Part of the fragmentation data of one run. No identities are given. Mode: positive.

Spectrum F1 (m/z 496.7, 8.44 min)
355.5	323
383.5	342
387.5	338
401.6	579
401.6	317
415.6	384
419.6	452
429.6	521
429.6	369
433.6	449
433.7	240
443.6	417
447.6	774
447.6	420
461.6	999
461.7	875
462.6	438
462.7	236
465.6	303
479.7	824
479.7	659
480.7	274
480.7	202
496.7	254
496.7	275
496.7	299
496.8	323

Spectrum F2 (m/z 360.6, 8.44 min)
107.2	245
121.2	272
135.2	141
153.2	418
163.2	720
167.2	849
195.3	391
215.3	323
233.3	398
247.4	368
261.4	497
283.4	285
293.4	999
311.5	233
325.5	328
360.5	235
360.6	353

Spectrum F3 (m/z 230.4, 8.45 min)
57.1	83
72.1	185
95.2	72
107.2	159
109.2	84
123.2	379
135.3	159
137.2	73
149.3	159
153.2	91
170.3	235
177.3	340
189.2	33
195.3	999
198.3	635
213.4	147
230.4	85

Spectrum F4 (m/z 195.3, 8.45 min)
55.1	73
57.1	253
73.0	135
79.1	225
89.1	207
91.0	75
93.2	519
95.2	301
107.2	498
110.1	45
113.1	49
114.1	335
119.2	168
121.2	369
123.2	999
125.1	85
132.1	60
135.2	62
135.2	314
135.3	889
137.2	428
146.8	46
149.3	270
155.1	47
177.3	690
195.3	259
195.3	798

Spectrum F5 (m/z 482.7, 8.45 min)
369.5	345
373.5	303
387.5	456
387.6	544
401.6	384
405.6	451
415.6	423
415.6	579
419.6	293
419.6	308
429.6	446
429.7	226
433.6	611
433.6	651
447.6	573
447.6	999
447.7	229
465.6	701
465.7	744
466.7	223
482.7	259
482.7	242

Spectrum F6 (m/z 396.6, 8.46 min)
243.3	391
259.4	438
265.3	632
287.4	502
303.4	627
319.5	414
321.5	604
331.4	460
331.5	414
333.4	292
335.5	494
345.5	412
347.5	445
349.5	792
363.5	855
363.5	918
381.5	999
381.6	697

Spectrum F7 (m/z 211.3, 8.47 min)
55.1	76
67.1	187
69.1	86
81.2	371
89.0	61
91.1	233
95.2	190
97.1	57
105.2	252
107.2	296
109.2	191
115.1	110
115.2	75
123.2	225
129.1	70
133.2	489
147.3	204
151.2	373
151.3	999
173.5	203
179.3	179
193.3	386
211.3	630

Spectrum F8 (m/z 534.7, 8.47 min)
107.2	238
121.2	262
141.2	264
155.2	280
157.3	236
167.2	253
191.3	249
259.4	237
457.6	243
463.7	406
471.7	266
481.7	257
481.7	259
481.8	280
485.7	292
485.7	277
491.9	405
499.7	527
499.7	511
500.7	352
503.7	274
517.7	291
517.7	999
517.8	351
534.7	454
534.8	445
534.8	490
534.9	384

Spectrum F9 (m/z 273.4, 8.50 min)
85.0	77
107.2	415
111.2	662
111.2	613
125.2	532
129.2	248
135.2	625
153.2	530
157.2	565
157.2	431
163.2	442
171.3	999
175.2	302
187.2	282
195.3	260
199.3	390
215.3	476
223.3	247
241.3	507
273.4	272
273.4	364

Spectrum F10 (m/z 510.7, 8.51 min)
341.5	274
397.6	371
401.6	296
415.6	621
429.6	332
429.6	410
429.7	234
433.6	260
433.6	258
443.6	563
443.6	248
447.6	333
457.6	461
457.7	364
461.6	413
461.6	506
461.7	208
462.6	328
475.6	382
475.7	920
475.7	577
476.7	434
493.7	318
493.7	999
493.7	326
494.7	317
510.7	227
510.7	362

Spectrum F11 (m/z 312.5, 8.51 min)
121.2	107
135.2	133
151.2	259
175.3	110
189.3	130
217.3	588
221.3	121
221.3	109
235.4	324
249.4	115
253.4	139
263.4	999
277.4	493
281.4	727
295.4	112
295.4	345

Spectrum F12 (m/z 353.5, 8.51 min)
203.3	415
217.3	440
245.4	415
261.4	432
263.4	411
264.4	999
277.4	390
279.4	466
293.4	377
307.4	520
321.5	579
321.5	471
323.4	452
338.5	440
339.5	824
339.5	475

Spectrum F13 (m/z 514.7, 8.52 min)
173.5	311
215.3	999
341.5	259
387.5	325
401.6	279
405.6	309
419.6	470
429.6	298
437.6	255
447.6	575
447.6	302
448.6	289
461.7	319
465.6	359
465.6	511
465.7	260
466.6	289
479.6	278
479.7	625
479.7	394
480.7	356
480.7	205
497.7	372
497.8	158
498.7	165
514.7	151
514.9	227

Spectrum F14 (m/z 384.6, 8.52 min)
229.3	401
247.3	439
289.4	459
289.4	687
293.4	422
307.4	552
307.5	562
317.5	629
321.5	410
321.5	433
331.5	413
335.4	687
335.5	770
349.5	960
367.5	599
367.5	999

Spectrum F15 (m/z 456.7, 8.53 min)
131.2	999
301.4	284
329.5	330
343.5	359
347.5	288
361.5	509
379.6	282
389.5	592
393.6	286
403.6	319
407.5	380
407.6	622
421.6	322
421.6	838
439.6	422
439.6	697
456.7	245

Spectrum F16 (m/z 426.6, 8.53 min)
299.4	290
313.5	266
317.5	267
331.5	559
345.5	276
345.5	314
349.5	350
359.5	608
363.5	329
373.5	328
377.5	326
377.5	831
391.6	999
409.6	379
409.6	831
426.6	282

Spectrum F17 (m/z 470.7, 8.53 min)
343.5	395
357.5	356
361.5	392
375.5	578
375.6	490
389.5	346
393.5	458
403.5	565
403.6	604
407.6	355
417.6	457
421.6	999
421.6	573
435.6	894
435.6	841
453.6	690
453.7	681
454.7	185
470.7	293

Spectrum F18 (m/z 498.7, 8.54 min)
371.5	302
385.5	442
399.5	307
403.5	293
403.6	543
417.6	304
417.6	289
421.6	290
421.6	357
431.6	860
445.6	347
445.7	372
449.6	462
449.6	726
449.7	194
450.6	269
462.7	380
463.6	453
463.7	999
463.7	330
464.7	492
481.6	426
481.7	565
481.7	196
482.7	207
482.7	297
498.7	236
498.7	223

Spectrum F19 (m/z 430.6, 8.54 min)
275.4	412
285.4	299
303.4	474
317.5	432
321.5	320
331.4	288
335.5	635
349.5	292
353.5	389
363.5	819
367.5	369
377.5	318
381.5	400
381.5	949
395.6	999
413.6	546
430.7	416

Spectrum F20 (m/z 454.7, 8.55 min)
299.4	354
327.4	350
341.5	368
345.5	473
359.5	562
363.5	345
373.5	365
377.5	637
387.5	599
387.6	355
391.6	469
401.6	343
405.6	932
419.6	999
419.6	817
437.6	985
437.7	469
454.7	383

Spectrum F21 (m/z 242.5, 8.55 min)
100.2	29
130.3	20
142.3	237
184.4	50
186.4	110
242.5	999

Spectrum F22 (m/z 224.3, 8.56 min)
57.0	35
58.1	87
69.1	35
73.0	71
79.1	130
91.1	111
93.2	490
114.1	563
119.2	143
121.2	179
123.2	51
132.1	231
142.1	157
147.2	106
154.2	65
155.1	218
156.1	81
160.1	214
164.3	743
165.2	307
173.5	64
179.2	31
183.2	188
183.3	62
192.3	400
201.2	59
224.4	999
224.4	242

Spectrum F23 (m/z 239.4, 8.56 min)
69.1	105
93.2	319
95.2	177
107.2	373
121.2	999
132.1	77
135.2	260
135.3	295
145.2	247
149.2	305
160.1	83
163.2	284
163.3	357
173.5	189
181.3	223
181.3	527
191.3	506
209.3	260
223.4	329

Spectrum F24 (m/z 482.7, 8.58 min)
355.5	414
373.5	361
387.5	510
387.6	475
401.6	325
405.6	349
405.6	349
415.6	422
415.6	409
419.6	394
429.6	444
429.7	220
433.6	654
433.6	483
447.6	585
447.6	999
447.7	356
465.6	619
465.7	851
465.7	196
466.7	264
482.7	249
482.7	427
482.8	171

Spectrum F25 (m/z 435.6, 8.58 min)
81.2	230
159.2	291
173.5	280
195.3	645
197.2	471
223.3	227
225.3	215
341.5	261
357.5	303
359.5	199
373.5	335
385.5	289
387.5	245
401.6	448
401.6	310
417.6	319
419.6	605
419.6	343
435.6	999
435.6	864
435.7	162

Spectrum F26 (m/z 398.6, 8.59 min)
215.3	351
243.3	351
261.4	371
289.4	421
303.4	539
303.5	452
321.5	500
331.4	451
331.5	442
335.5	478
349.5	999
349.5	548
363.5	638
363.5	709
381.5	823
381.6	543

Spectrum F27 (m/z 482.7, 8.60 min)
369.5	357
387.5	424
387.6	380
397.6	307
401.6	302
405.6	358
415.6	397
415.6	579
419.6	343
419.6	305
429.6	460
429.7	239
433.6	739
433.6	658
447.6	575
447.6	999
447.7	237
465.6	722
465.7	834
465.7	171
466.7	159
482.7	296
482.7	407

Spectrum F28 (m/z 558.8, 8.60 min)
148.3	117
150.3	17
151.2	12
173.5	11
215.3	71
359.5	13
371.5	12
403.5	12
431.6	14
431.6	15
435.6	12
463.6	17
463.7	20
473.6	15
474.7	12
477.6	12
487.7	11
491.6	17
491.7	23
492.7	16
505.7	13
509.7	26
509.7	15
523.7	25
523.7	18
524.7	12
541.7	11
558.9	999

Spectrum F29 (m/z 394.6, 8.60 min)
137.2	265
155.2	135
203.3	147
205.3	155
317.5	151
329.5	176
331.5	237
333.5	244
341.5	139
345.5	133
347.5	303
359.5	999
360.5	194
377.5	711
377.6	143
378.5	149
394.7	67

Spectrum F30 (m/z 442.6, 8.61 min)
317.4	342
317.5	400
331.5	406
335.4	394
349.5	535
349.5	590
359.5	387
363.5	368
367.5	453
377.5	373
377.5	807
395.5	787
395.6	767
409.6	478
409.6	999
427.6	519

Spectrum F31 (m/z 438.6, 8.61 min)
301.4	307
325.5	289
329.5	354
343.5	556
357.5	322
361.5	408
371.5	443
375.6	476
385.5	304
389.5	700
403.6	921
403.6	346
421.6	350
421.6	999
438.6	329
438.6	483

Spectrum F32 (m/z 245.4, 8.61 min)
55.1	98
79.1	44
91.1	57
93.2	140
107.2	280
117.2	44
125.2	429
135.2	188
153.2	999
163.2	36
167.3	75
171.3	40
181.3	373
185.3	31
199.3	174
213.3	66
227.4	42

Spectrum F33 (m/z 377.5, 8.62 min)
81.2	489
85.1	68
107.2	228
109.2	254
119.2	184
135.2	83
137.2	719
155.2	295
203.3	428
205.3	334
267.4	272
329.5	320
331.5	429
341.5	230
347.5	304
359.5	999
360.5	228
377.5	531

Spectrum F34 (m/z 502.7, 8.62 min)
343.5	339
375.5	523
389.5	472
393.5	410
403.5	497
407.5	324
407.6	655
417.6	388
417.6	375
421.6	506
435.6	371
435.6	999
435.6	470
436.6	353
449.7	252
453.6	695
453.7	215
467.6	451
467.7	858
467.7	324
468.7	309
485.7	455
486.7	230
502.7	227
502.7	373
502.8	282

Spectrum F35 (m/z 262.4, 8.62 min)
55.1	33
91.1	33
93.2	86
107.2	199
117.2	33
125.2	274
135.2	151
153.2	999
163.2	30
167.3	100
171.3	33
181.3	503
185.3	45
199.3	291
213.3	479

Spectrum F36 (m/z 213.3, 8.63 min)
55.1	273
55.1	40
67.1	46
79.1	130
81.2	60
85.1	30
91.1	63
93.2	119
95.1	32
107.2	342
111.2	70
117.2	70
125.2	664
135.2	173
153.2	999
163.2	80
181.3	280
199.3	97

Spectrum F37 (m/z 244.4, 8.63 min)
55.1	52
55.1	92
81.2	146
83.2	131
93.2	114
95.2	137
97.2	92
107.2	231
121.2	95
125.2	220
135.2	110
153.2	516
163.3	171
180.4	312
181.3	192
208.4	197
226.4	999

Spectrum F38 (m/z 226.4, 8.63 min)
55.1	44
55.1	269
57.1	160
67.1	134
69.1	207
81.2	310
83.2	325
85.0	45
93.2	151
95.2	255
97.2	201
107.2	193
121.2	183
162.2	21
163.3	324
180.4	649
181.3	125
198.4	140
226.4	999

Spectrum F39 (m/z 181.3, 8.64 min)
55.1	752
55.1	194
57.0	44
58.0	33
69.1	49
79.1	310
81.2	187
85.1	43
91.1	239
93.2	284
99.1	53
107.2	479
111.2	249
117.1	150
117.2	220
121.2	195
123.2	160
125.2	999
135.2	360
140.1	69
153.2	728
163.2	131
181.3	710
181.3	139

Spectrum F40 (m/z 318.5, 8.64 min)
125.2	64
173.3	35
173.3	70
175.2	81
177.3	45
191.3	513
192.3	44
201.3	42
219.3	999
220.3	82
237.3	128
251.4	899
252.4	84
269.4	38
283.4	78
318.6	46

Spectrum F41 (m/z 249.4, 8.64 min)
79.1	67
81.1	327
85.0	115
105.2	43
107.2	71
119.2	41
121.1	42
121.2	75
126.1	45
143.2	72
144.1	49
147.2	48
149.2	135
161.3	86
167.2	32
171.2	87
189.3	999
203.3	98
231.3	134
231.4	43
249.4	302
249.4	73

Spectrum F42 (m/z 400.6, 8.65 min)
163.2	499
247.3	502
265.4	490
275.4	671
289.4	559
293.4	596
293.4	620
307.4	592
307.5	677
325.4	763
335.5	999
339.5	481
353.5	914
353.5	919
367.5	910
385.5	619

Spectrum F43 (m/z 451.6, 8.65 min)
373.5	352
375.6	334
385.5	420
399.6	323
403.5	463
403.6	417
417.6	501
417.6	953
419.6	325
420.6	322
433.6	315
434.6	338
434.7	222
435.6	730
435.6	809
451.6	807
451.6	999

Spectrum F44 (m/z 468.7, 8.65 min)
290.5	302
313.5	239
341.5	247
355.5	266
359.5	289
373.5	430
391.6	302
401.6	415
405.6	267
415.6	237
419.5	354
419.6	515
433.6	220
433.6	796
433.7	383
450.8	138
451.6	265
451.6	639
451.7	276
468.7	174
468.7	288
468.8	999

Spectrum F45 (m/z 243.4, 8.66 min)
81.2	112
91.1	98
95.2	115
105.2	103
119.2	175
123.2	132
133.2	243
147.3	75
161.3	120
161.3	437
179.3	184
179.3	176
189.3	106
207.3	999
225.4	205
243.4	124

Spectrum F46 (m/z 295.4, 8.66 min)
107.2	322
153.2	500
159.2	285
161.3	292
175.2	276
175.3	389
177.3	919
203.3	756
205.3	519
217.3	451
221.3	666
235.3	280
235.4	719
237.3	433
263.4	534
277.4	440
295.4	999

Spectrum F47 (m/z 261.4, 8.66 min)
81.1	121
85.1	205
95.1	225
105.2	208
121.2	259
135.2	231
137.2	230
153.2	337
157.2	224
159.2	999
161.2	913
173.3	344
183.3	242
201.3	92
201.3	987
215.3	265
243.3	414
261.4	619
261.4	390

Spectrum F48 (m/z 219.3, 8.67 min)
91.1	53
103.2	40
131.2	215
131.2	151
137.2	64
145.2	44
145.2	67
159.2	999
159.2	175
159.3	92
173.3	48
173.3	44
177.3	40
191.3	47
219.3	291
219.4	163
219.4	40

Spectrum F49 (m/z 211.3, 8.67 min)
55.1	173
81.2	411
89.0	84
91.1	390
95.1	234
105.2	372
109.2	277
115.1	121
119.2	303
129.1	107
133.2	945
137.2	391
146.8	89
151.2	331
151.3	699
161.3	550
166.3	751
170.3	451
179.3	999
211.3	267
211.3	241

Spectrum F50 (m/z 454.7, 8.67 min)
327.4	304
331.5	322
341.5	299
345.5	335
359.5	510
373.5	288
377.5	421
387.5	495
387.6	340
391.6	382
401.6	337
405.6	837
405.6	339
419.6	904
419.6	720
422.7	448
437.6	999
437.7	446
454.7	379
454.7	156

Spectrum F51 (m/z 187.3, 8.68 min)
55.1	156
83.2	279
88.1	999
105.2	35
187.3	470

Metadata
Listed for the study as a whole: Synechococcus, environmental samples
Acquired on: Orbitrap ID-X
Extract: PPL solid-phase extraction
Method: Orbitrap ID-X, positive mode, MS2
Material: marine dissolved organic matter
Data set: DOM Interlab-LCMS 2021 - lab13
